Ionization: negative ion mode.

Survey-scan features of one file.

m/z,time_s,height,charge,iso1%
697.526,822,7.1e0,-,-
126.883,823,7.1e0,-,-
521.359,823,8.1e0,-,-
208.825,824,1.8e1,-,-
134.885,824,6.5e1,-,-
159.874,824,2.0e1,-,-
171.833,825,1.4e1,-,-
136.876,825,5.6e1,-,-
406.269,825,2.3e1,-,-
178.859,825,1.7e1,-,-
110.943,825,7.1e0,-,-
889.700,826,3.1e1,-,-
195.812,827,2.9e1,-,-
137.008,827,2.4e1,-,-
117.924,827,2.1e1,-,-
164.840,827,1.0e1,-,-
101.929,828,1.1e1,-,-
163.861,828,1.0e1,-,-
171.839,829,1.2e1,-,-
263.164,829,3.9e1,-,-
138.867,830,3.0e1,-,-
199.849,830,1.5e1,-,-
915.667,830,1.6e1,-,-
406.275,831,2.7e1,-,-
140.867,831,2.0e1,-,-
162.841,831,2.6e1,-,-
316.730,831,2.5e1,-,-
176.829,831,1.9e1,-,-
903.673,831,1.6e1,-,-
100.928,832,4.8e1,-,-
197.808,832,3.4e1,-,-
102.910,832,9.9e0,-,-
125.932,832,9.4e0,-,-
485.277,833,4.6e1,-,-
199.805,833,1.5e1,-,-
353.200,833,1.1e1,-,-
101.934,833,8.1e0,-,-
164.840,833,1.3e1,-,-
112.984,834,1.6e1,-,-
173.828,834,1.0e1,-,-
486.285,835,2.1e1,-,-
127.869,835,7.1e0,-,-
180.865,836,2.5e1,-,-
161.867,836,1.5e1,-,-
104.911,836,9.3e0,-,-
182.858,837,1.7e1,-,-
324.748,837,1.0e1,-,-
200.861,837,8.1e0,-,-
902.672,838,2.8e1,-,-
451.330,838,1.9e1,-,-
903.697,838,1.6e1,-,-
518.978,838,1.1e1,-,-
320.714,838,1.0e1,-,-
485.283,838,5.3e1,-,-
208.822,838,1.0e1,-,-
117.927,839,2.3e1,-,-
173.831,839,1.0e1,-,-
324.754,839,1.2e1,-,-
120.902,840,1.0e1,-,-
915.671,840,2.1e1,-,-
114.935,840,1.7e1,-,-
182.862,840,1.6e1,-,-
174.828,841,7.0e1,-,-
263.164,841,3.8e1,-,-
901.663,841,3.8e1,-,-
163.866,841,1.3e1,-,-
300.871,841,8.1e0,-,-
128.880,841,8.1e0,-,-
176.828,841,2.2e1,-,-
104.912,841,1.1e1,-,-
713.169,841,1.1e1,-,-
572.430,842,9.1e0,-,-
176.822,842,1.9e1,-,-
100.931,843,5.6e1,-,-
160.842,843,2.6e1,-,-
904.688,843,1.1e1,-,-
171.835,843,9.1e0,-,-
312.720,843,8.1e0,-,-
138.871,844,4.4e1,-,-
698.472,844,7.1e0,-,-
162.839,844,2.4e1,-,-
199.851,844,1.6e1,-,-
479.343,844,1.0e1,-,-
137.009,845,1.9e1,-,-
161.869,845,1.7e1,-,-
406.272,846,2.9e1,-,-
353.196,846,1.1e1,-,-
699.460,846,1.0e1,-,-
117.929,846,2.4e1,-,-
178.865,847,2.0e1,-,-
117.925,847,2.3e1,-,-
102.941,847,2.0e1,-,-
916.684,847,1.8e1,-,-
137.006,847,1.7e1,-,-
299.251,847,1.0e1,-,-
320.764,847,9.1e0,-,-
110.942,847,7.1e0,-,-
195.811,848,2.4e1,-,-
101.926,848,8.1e0,-,-
180.860,848,2.6e1,-,-
903.671,848,1.9e1,-,-
118.907,848,1.2e1,-,-
197.806,849,2.1e1,-,-
113.925,849,9.1e0,-,-
138.871,850,4.6e1,-,-
697.503,850,1.6e1,-,-
318.729,851,1.6e1,-,-
637.132,851,1.0e1,-,-
623.059,851,9.1e0,-,-
112.986,851,1.9e1,-,-
481.322,851,1.4e1,-,-
136.875,852,6.1e1,-,-
901.670,852,4.1e1,-,-
214.820,852,1.1e1,-,-
486.287,852,1.8e1,-,-
159.872,852,1.4e1,-,-
164.835,852,1.2e1,-,-
200.855,852,1.0e1,-,-
265.156,852,8.1e0,-,-
102.911,853,1.2e1,-,-
101.933,853,1.0e1,-,-
606.253,853,2.5e1,-,-
171.840,854,1.7e1,-,-
134.882,854,6.9e1,-,-
180.859,854,2.3e1,-,-
669.512,854,1.9e1,-,-
671.513,854,9.1e0,-,-
293.177,855,2.2e1,-,-
199.807,855,1.3e1,-,-
607.255,855,1.2e1,-,-
479.346,855,1.0e1,-,-
485.286,856,6.3e1,-,-
316.728,856,1.8e1,-,-
325.184,857,4.5e1,-,-
138.874,857,4.1e1,-,-
326.757,857,1.9e1,-,-
339.203,857,1.0e1,-,-
176.832,858,2.1e1,-,-
182.859,858,2.1e1,-,-
208.823,858,1.0e1,-,-
137.878,858,1.0e1,-,-
197.808,859,2.4e1,-,-
102.915,859,8.4e0,-,-
160.844,859,2.8e1,-,-
314.732,859,1.6e1,-,-
113.927,859,1.2e1,-,-
326.192,859,1.2e1,-,-
606.263,860,3.1e1,-,-
199.855,860,1.2e1,-,-
919.702,860,1.1e1,-,-
127.876,860,1.1e1,-,-
915.673,861,3.5e1,1,57
902.668,861,4.7e1,-,-
138.870,861,4.5e1,-,-
903.684,861,2.9e1,-,-
162.840,861,2.1e1,-,-
465.334,862,2.2e1,-,-
697.502,862,1.8e1,-,-
136.875,862,6.0e1,-,-
264.166,862,1.8e1,-,-
486.286,862,1.7e1,-,-
144.920,862,8.1e0,-,-
889.712,863,4.5e1,-,-
118.901,863,1.4e1,-,-
128.927,863,1.3e1,-,-
899.652,863,1.5e1,-,-
134.884,864,6.4e1,-,-
171.833,864,1.1e1,-,-
325.182,865,4.8e1,-,-
411.250,865,2.1e1,-,-
160.839,866,1.6e1,-,-
114.940,866,1.7e1,-,-
919.666,866,1.1e1,-,-
138.870,867,3.4e1,-,-
176.830,867,2.3e1,-,-
195.812,867,2.0e1,-,-
485.277,868,5.5e1,-,-
916.684,868,3.0e1,-,-
117.927,868,2.9e1,-,-
293.174,868,2.7e1,-,-
199.805,868,1.3e1,-,-
329.128,869,1.2e1,-,-
669.513,869,2.0e1,-,-
112.983,869,1.9e1,-,-
353.206,869,1.3e1,-,-
163.870,869,1.2e1,-,-
885.678,869,1.0e1,-,-
949.622,869,8.1e0,-,-
263.166,870,5.3e1,-,-
699.503,870,1.5e1,-,-
361.066,870,9.1e0,-,-
299.254,871,1.2e1,-,-
120.896,871,1.0e1,-,-
919.642,871,8.1e0,-,-
653.401,871,3.0e1,-,-
683.498,871,2.1e1,-,-
184.861,871,1.4e1,-,-
113.928,871,9.3e0,-,-
100.931,872,6.5e1,-,-
293.180,872,3.2e1,-,-
